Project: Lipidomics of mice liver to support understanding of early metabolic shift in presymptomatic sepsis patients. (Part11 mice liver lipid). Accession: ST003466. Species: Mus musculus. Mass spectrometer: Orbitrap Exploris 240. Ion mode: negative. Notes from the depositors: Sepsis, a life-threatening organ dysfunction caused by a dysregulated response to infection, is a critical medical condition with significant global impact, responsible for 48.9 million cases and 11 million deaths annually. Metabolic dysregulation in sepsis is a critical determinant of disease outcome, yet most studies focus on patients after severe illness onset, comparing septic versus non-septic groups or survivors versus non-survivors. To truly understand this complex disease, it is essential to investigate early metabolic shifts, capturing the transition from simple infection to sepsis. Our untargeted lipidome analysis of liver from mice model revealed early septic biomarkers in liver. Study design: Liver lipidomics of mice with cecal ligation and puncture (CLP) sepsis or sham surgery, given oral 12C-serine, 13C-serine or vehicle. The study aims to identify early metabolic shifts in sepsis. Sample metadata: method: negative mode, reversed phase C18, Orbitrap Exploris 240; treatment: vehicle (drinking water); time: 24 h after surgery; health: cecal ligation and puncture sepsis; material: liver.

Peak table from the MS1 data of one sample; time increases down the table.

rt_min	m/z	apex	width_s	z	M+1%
3.23	699.107	7.7e4	3	-	-
3.24	611.133	1.9e5	3	1	60
3.24	693.034	1.7e5	4	1	66
3.24	720.010	1.4e5	3	1	53
3.24	201.071	8.7e4	5	-	-
3.24	514.892	7.3e4	6	-	-
3.25	663.995	3.3e5	4	1	35
3.25	649.130	2.9e5	3	1	53
3.25	598.130	2.0e5	4	1	56
3.25	623.109	1.8e5	4	1	58
3.25	203.087	1.7e5	5	-	-
3.25	607.137	1.7e5	4	1	41
3.25	701.085	1.4e5	4	1	59
3.25	683.005	1.4e5	4	1	55
3.25	449.079	1.2e5	3	-	-
3.25	719.091	1.2e5	3	-	-
3.25	625.030	1.2e5	4	-	-
3.25	203.074	1.1e5	4	-	-
3.25	668.033	1.0e5	4	1	68
3.25	664.081	1.0e5	3	-	-
3.25	627.028	9.0e4	3	-	-
3.25	706.821	8.9e4	4	-	-
3.25	695.110	7.9e4	3	1	67
3.26	736.518	1.3e5	3	-	-
3.27	727.123	2.3e5	8	1	37
3.27	254.957	1.0e5	32	-	-
3.27	744.047	9.6e4	5	1	60
3.27	271.007	9.6e4	31	-	-
3.27	734.018	8.8e4	7	1	73
3.29	252.997	1.1e5	33	-	-
3.30	204.974	1.5e5	31	-	-
3.33	221.842	2.3e5	32	-	-
3.36	255.822	9.7e4	31	-	-
3.39	215.868	1.3e5	32	-	-
3.39	229.920	8.5e4	31	-	-
3.42	621.111	1.9e5	4	1	49
3.43	744.048	1.4e5	3	1	53
3.43	734.019	8.3e4	4	1	71
3.44	611.133	1.9e5	3	-	-
3.44	735.997	1.5e5	3	1	62
3.44	647.108	1.5e5	3	1	56
3.44	612.134	1.3e5	3	1	47
3.44	674.128	1.2e5	3	1	65
3.44	567.088	8.1e4	3	1	46
3.45	746.024	2.7e5	3	1	56
3.45	756.053	1.0e5	3	1	51
3.45	711.070	7.4e4	4	1	59
3.51	741.063	8.8e4	3	1	57
3.54	219.845	3.1e5	32	-	-
3.54	207.837	2.1e5	30	-	-
3.54	205.840	2.1e5	31	-	-
3.55	492.109	7.5e4	31	-	-
3.56	681.077	2.7e5	4	1	52
3.60	621.111	1.7e5	4	1	50
3.64	217.866	9.7e4	31	-	-
3.68	257.819	1.0e5	31	-	-
3.71	995.460	1.8e5	5	-	-
3.71	816.070	1.3e5	6	-	-
3.72	867.128	4.9e5	7	1	61
3.72	812.115	4.6e5	5	-	-
3.72	870.047	4.0e5	5	1	38
3.72	933.489	4.0e5	5	1	58
3.72	201.071	3.9e5	3	-	-
3.72	843.061	3.3e5	3	1	53
3.72	845.014	3.0e5	4	-	-
3.72	856.056	2.7e5	5	1	73
3.72	848.009	2.6e5	7	1	74
3.72	855.054	2.1e5	5	-	-
3.72	507.121	1.7e5	4	-	-
3.72	709.170	1.5e5	3	-	-
3.73	773.143	4.3e5	5	1	73
3.73	224.028	3.8e5	3	-	-
3.73	772.147	3.2e5	5	-	-
3.73	815.154	3.0e5	5	1	62
3.73	783.097	2.8e5	3	-	-
3.73	763.156	2.5e5	3	-	-
3.73	841.067	2.5e5	5	1	60
3.73	797.164	2.3e5	4	1	53
3.73	225.025	2.3e5	4	-	-
3.73	841.172	2.2e5	5	-	-
3.73	854.051	1.8e5	5	-	-
3.73	1063.448	1.7e5	3	-	-
3.73	806.042	1.6e5	7	-	-
3.73	227.492	1.6e5	4	-	-
3.74	203.074	3.6e5	4	-	-
3.74	868.049	3.1e5	6	1	85
3.74	447.064	2.8e5	4	-	-
3.74	834.041	2.5e5	6	2	121
3.74	227.494	1.8e5	7	-	-
3.74	638.833	1.7e5	9	-	-
3.74	765.152	1.6e5	3	-	-
3.74	807.041	1.3e5	6	-	-
3.74	853.054	1.3e5	5	-	-
3.74	248.960	1.3e5	5	-	-
3.74	632.816	1.2e5	7	-	-
3.75	846.011	4.8e5	7	1	48
3.75	843.147	4.3e5	5	1	76
3.75	771.146	3.7e5	6	-	-
3.75	844.013	3.4e5	7	-	-
3.75	814.107	2.5e5	5	1	47
3.75	878.077	2.1e5	5	1	72
3.75	647.128	1.8e5	3	-	-
3.75	858.057	1.6e5	4	-	-
3.75	891.171	1.4e5	3	-	-
3.75	859.057	1.4e5	5	-	-
3.75	357.014	1.2e5	3	-	-
3.75	882.549	1.2e5	10	-	-
3.76	645.130	1.9e5	5	-	-
3.76	646.130	1.4e5	3	-	-
3.76	835.039	1.3e5	6	-	-
3.77	443.247	1.5e5	4	-	-
3.77	747.045	1.4e5	3	1	41
3.78	744.047	3.4e5	3	1	59
3.78	559.216	3.2e5	5	1	46
3.78	754.075	1.5e5	4	-	-
3.78	734.018	1.4e5	3	1	67
3.79	578.141	9.7e4	5	-	-
3.79	568.112	9.1e4	5	-	-
3.82	794.498	1.3e5	5	1	47
3.82	271.007	8.6e4	56	-	-
3.86	755.115	3.0e5	3	1	64
3.86	595.100	1.4e5	3	1	51
3.86	204.974	1.3e5	56	-	-
3.86	254.957	8.4e4	13	-	-
3.86	774.039	7.4e4	5	1	75
3.87	917.539	7.7e4	3	1	52
3.88	228.960	1.1e5	55	-	-
3.89	502.137	9.3e4	14	1	28
3.90	841.502	3.4e5	4	1	45
3.90	494.245	1.2e5	57	1	24
3.92	252.997	1.1e5	56	-	-
3.94	715.125	1.3e5	5	1	63
3.94	831.095	9.6e4	4	1	57
3.96	560.435	8.3e4	5	1	25
3.97	602.446	1.0e5	5	1	30
3.99	867.517	1.2e5	5	1	64
3.99	343.994	9.3e4	54	-	-
3.99	221.889	7.8e4	7	-	-
3.99	504.116	7.7e4	4	-	-
4.00	444.106	3.5e5	5	1	30
4.00	412.192	2.9e5	5	1	26
4.00	495.221	2.5e5	5	1	29
4.00	383.189	2.4e5	5	-	-
4.00	402.163	2.2e5	4	1	26
4.00	445.239	1.4e5	5	1	22
4.00	425.170	1.1e5	5	1	27
4.00	804.104	1.1e5	4	1	75
4.00	803.102	1.1e5	5	-	-
4.00	384.196	1.1e5	4	-	-
4.00	454.134	1.0e5	4	1	29
4.00	448.100	9.3e4	5	1	30
4.00	232.915	9.2e4	58	-	-
4.00	446.906	8.3e4	56	-	-
4.00	283.264	7.7e4	3	-	-
4.00	537.268	7.6e4	5	-	-
4.02	721.127	2.2e5	3	1	58
4.02	731.065	1.1e5	4	1	74
4.02	748.147	1.1e5	5	1	66
4.02	377.273	7.8e4	57	-	-
4.03	774.039	8.6e4	5	1	57
4.03	784.068	8.3e4	4	1	55
4.04	755.115	2.3e5	5	1	69
4.04	885.489	1.5e5	4	1	48
4.05	947.460	9.2e4	4	1	39
4.06	212.911	7.6e4	20	-	-
4.07	200.859	1.3e5	3	-	-
4.08	546.174	9.3e4	5	1	31
4.09	604.461	4.1e5	5	1	38
4.09	818.065	1.7e5	5	1	83
4.09	810.034	1.7e5	4	1	52
4.09	808.036	1.4e5	5	1	79
4.09	510.197	1.0e5	5	-	-
4.09	828.095	7.5e4	4	1	67
4.11	764.551	7.5e4	4	1	47
4.14	758.080	1.1e5	5	1	59
4.14	711.161	1.0e5	4	1	60
4.14	752.047	8.7e4	5	1	40
4.15	748.052	2.3e5	4	1	59
4.15	726.122	8.8e4	12	-	-
4.23	604.462	9.3e4	5	-	-
4.24	799.141	2.9e5	5	1	69
4.26	793.502	1.8e5	5	1	50
4.30	867.516	1.4e5	4	1	51
4.34	671.099	3.1e5	6	1	59
4.34	574.451	2.5e5	5	1	35
4.36	914.009	2.0e5	7	1	64
4.36	257.819	1.3e5	42	-	-
4.36	924.038	8.4e4	6	-	-
4.36	789.144	8.2e4	7	1	68
4.37	803.104	1.6e5	5	1	75
4.38	916.006	2.4e5	7	1	59
4.38	877.116	1.1e5	5	1	62
4.38	368.889	8.1e4	56	-	-
4.39	831.113	2.3e5	7	1	64
4.39	203.087	1.4e5	7	-	-
4.39	201.071	9.5e4	5	-	-
4.39	818.065	8.6e4	9	1	52
4.39	225.897	7.6e4	34	-	-
4.40	769.502	3.2e5	5	1	55
4.40	799.142	2.6e5	7	1	77
